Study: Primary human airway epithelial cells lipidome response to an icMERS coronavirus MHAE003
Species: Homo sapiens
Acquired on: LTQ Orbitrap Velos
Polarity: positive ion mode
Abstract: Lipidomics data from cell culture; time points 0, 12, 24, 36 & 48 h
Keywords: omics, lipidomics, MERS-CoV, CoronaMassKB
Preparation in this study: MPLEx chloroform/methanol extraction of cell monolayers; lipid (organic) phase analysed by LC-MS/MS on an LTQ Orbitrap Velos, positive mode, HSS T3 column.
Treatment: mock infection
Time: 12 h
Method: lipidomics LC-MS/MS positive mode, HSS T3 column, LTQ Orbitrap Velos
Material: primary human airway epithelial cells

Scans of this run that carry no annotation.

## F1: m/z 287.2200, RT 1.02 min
[224.9655,5]
[203.1276,5]
[185.1161,5]
[177.0674,100]
[162.9725,3]
[160.9772,5]
[128.9534,4]
[98.9841,3]

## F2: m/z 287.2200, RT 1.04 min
[271.0593,21]
[270.3382,100]
[243.9876,27]
[226.9662,47]
[199.2398,23]
[189.1503,18]
[177.8454,16]
[177.2290,48]
[154.8791,15]
[91.0974,16]

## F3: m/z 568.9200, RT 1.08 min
[551.6381,100]
[550.7805,85]
[528.1135,34]
[525.9444,28]
[524.9023,25]
[511.2826,24]
[510.0629,43]
[509.1640,49]
[468.2143,22]
[429.0937,18]

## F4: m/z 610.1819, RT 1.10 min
[418.9949,8]
[415.0364,10]
[400.9843,10]
[355.0697,100]
[299.0616,22]
[285.0095,29]
[281.0511,12]
[239.0947,17]
[221.0840,25]
[149.0448,16]

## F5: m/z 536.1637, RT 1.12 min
[415.0363,44]
[359.0286,16]
[344.9763,21]
[341.0179,7]
[299.0616,100]
[281.0510,55]
[223.0633,10]
[221.0839,9]
[167.0553,19]
[149.0448,49]

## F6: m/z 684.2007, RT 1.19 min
[359.0285,100]
[355.0703,24]
[341.0178,40]
[299.0617,21]
[285.0096,40]
[239.0947,24]
[225.0426,38]
[221.0839,35]
[167.0554,15]
[149.0449,45]

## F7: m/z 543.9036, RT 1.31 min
[527.8002,54]
[527.1926,34]
[526.4649,100]
[525.5391,42]
[499.4548,44]
[498.8318,46]
[482.9221,31]
[481.4996,48]
[459.3465,29]
[446.3975,33]

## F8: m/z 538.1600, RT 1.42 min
[417.0344,76]
[361.0253,26]
[346.9736,45]
[301.0589,100]
[300.0621,44]
[299.0617,91]
[283.0483,56]
[281.0512,55]
[167.0555,36]
[149.0448,82]

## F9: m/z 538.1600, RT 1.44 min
[521.2574,100]
[520.2499,8]
[505.2446,35]
[504.0049,3]
[283.1960,10]
[282.0962,3]
[281.1841,10]

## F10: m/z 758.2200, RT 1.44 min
[429.0889,32]
[415.0362,57]
[359.0284,70]
[355.0698,48]
[341.0174,21]
[299.0615,100]
[281.0509,57]
[225.0426,23]
[221.0841,35]
[149.0449,38]

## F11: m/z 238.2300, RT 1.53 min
[221.2060,46]
[220.2507,69]
[197.0196,76]
[196.0824,40]
[195.1231,25]
[181.0183,44]
[139.1171,100]
[138.1385,78]
[126.1616,36]
[124.0842,90]

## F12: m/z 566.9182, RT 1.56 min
[549.7648,58]
[549.0391,48]
[526.0566,100]
[522.4010,22]
[521.5414,18]
[507.2612,33]
[506.5128,11]
[503.2184,9]
[477.0071,11]
[399.4670,9]

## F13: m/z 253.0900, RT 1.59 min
[217.2633,45]
[207.2306,8]
[197.1875,18]
[196.2352,100]
[195.1817,37]
[193.1288,30]
[177.1541,14]
[175.1418,10]
[141.1132,6]
[109.0773,5]

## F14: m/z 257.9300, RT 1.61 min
[257.9325,100]
[254.3201,7]
[223.1350,10]
[214.9544,11]
[179.0609,9]
[138.1349,11]
[104.0629,8]

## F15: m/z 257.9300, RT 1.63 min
[241.8994,12]
[241.2518,100]
[239.2856,35]
[223.9917,12]
[213.2595,41]
[200.1268,9]
[198.2224,25]
[196.9320,26]
[185.1714,12]
[139.0652,11]

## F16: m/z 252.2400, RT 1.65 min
[235.2834,24]
[233.2795,6]
[211.2591,15]
[210.1349,7]
[208.1548,9]
[196.1888,19]
[195.0962,53]
[154.0016,15]
[140.1801,100]
[104.0177,9]

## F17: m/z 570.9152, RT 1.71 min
[554.4579,49]
[553.6580,100]
[552.5621,60]
[530.1157,66]
[528.9831,28]
[513.3727,31]
[510.9960,65]
[507.6639,38]
[473.2664,37]
[431.1362,21]

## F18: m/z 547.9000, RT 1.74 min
[539.3411,27]
[531.3034,62]
[530.2979,97]
[529.2920,54]
[503.3490,100]
[487.9547,49]
[485.5090,25]
[484.7299,38]
[449.4268,26]
[415.2484,31]

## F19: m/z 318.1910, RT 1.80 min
[301.1676,100]
[300.2338,41]
[277.1462,19]
[258.3263,18]
[255.2432,27]
[243.2631,23]
[219.2155,26]
[157.9123,14]
[157.1594,39]
[95.0267,20]

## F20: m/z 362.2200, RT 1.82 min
[345.2541,100]
[327.2512,20]
[326.3048,19]
[321.0528,28]
[318.2581,22]
[317.2259,60]
[304.1549,13]
[299.2771,65]
[281.3079,15]
[232.2719,52]

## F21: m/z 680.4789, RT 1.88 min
[672.4349,24]
[671.1193,20]
[663.3920,25]
[662.5672,100]
[637.2987,15]
[623.3018,14]
[620.5002,27]
[617.4231,16]
[541.2032,15]
[495.7003,21]

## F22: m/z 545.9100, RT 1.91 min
[529.3838,40]
[528.5272,54]
[527.8260,100]
[501.2982,31]
[498.3918,20]
[487.5277,35]
[486.2551,22]
[482.6887,19]
[465.5187,32]
[460.9441,20]

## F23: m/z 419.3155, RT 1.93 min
[403.4364,100]
[402.3902,88]
[384.8694,33]
[378.4403,36]
[376.3347,28]
[375.3111,38]
[361.1831,47]
[360.3959,25]
[357.3090,91]
[276.1369,30]

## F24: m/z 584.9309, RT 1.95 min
[568.4902,46]
[567.3768,100]
[566.3986,31]
[561.9559,21]
[541.2593,41]
[540.2214,52]
[526.8155,25]
[525.2089,26]
[521.7643,51]
[487.2972,34]

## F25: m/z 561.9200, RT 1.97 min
[545.4111,23]
[544.3759,100]
[543.4827,89]
[525.6170,22]
[516.9965,25]
[499.3412,29]
[498.3621,29]
[486.1909,22]
[362.2999,22]
[151.1632,21]

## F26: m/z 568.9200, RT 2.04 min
[551.3547,100]
[550.3550,74]
[528.0814,57]
[525.3101,66]
[511.3544,22]
[509.2048,60]
[506.0824,39]
[505.2884,37]
[496.0132,23]
[471.2886,23]

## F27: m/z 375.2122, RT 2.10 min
[360.0771,10]
[359.2701,100]
[358.2148,47]
[341.2187,11]
[334.6824,23]
[331.3579,94]
[317.3807,19]
[313.3547,61]
[157.0822,11]
[99.0755,15]

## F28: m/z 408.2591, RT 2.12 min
[391.4097,39]
[390.3577,100]
[363.4238,48]
[349.2549,22]
[347.2386,9]
[346.2253,7]
[345.1679,30]
[327.3840,7]
[323.1079,9]
[293.2705,7]

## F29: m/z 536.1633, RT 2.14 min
[415.0362,42]
[359.0283,17]
[344.9760,21]
[341.0175,7]
[299.0616,100]
[281.0509,54]
[223.0633,10]
[221.0840,10]
[167.0553,19]
[149.0448,47]

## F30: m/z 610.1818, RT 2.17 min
[418.9951,8]
[415.0364,10]
[400.9844,8]
[355.0698,100]
[299.0616,22]
[285.0096,29]
[281.0512,11]
[239.0946,15]
[221.0841,24]
[149.0448,14]
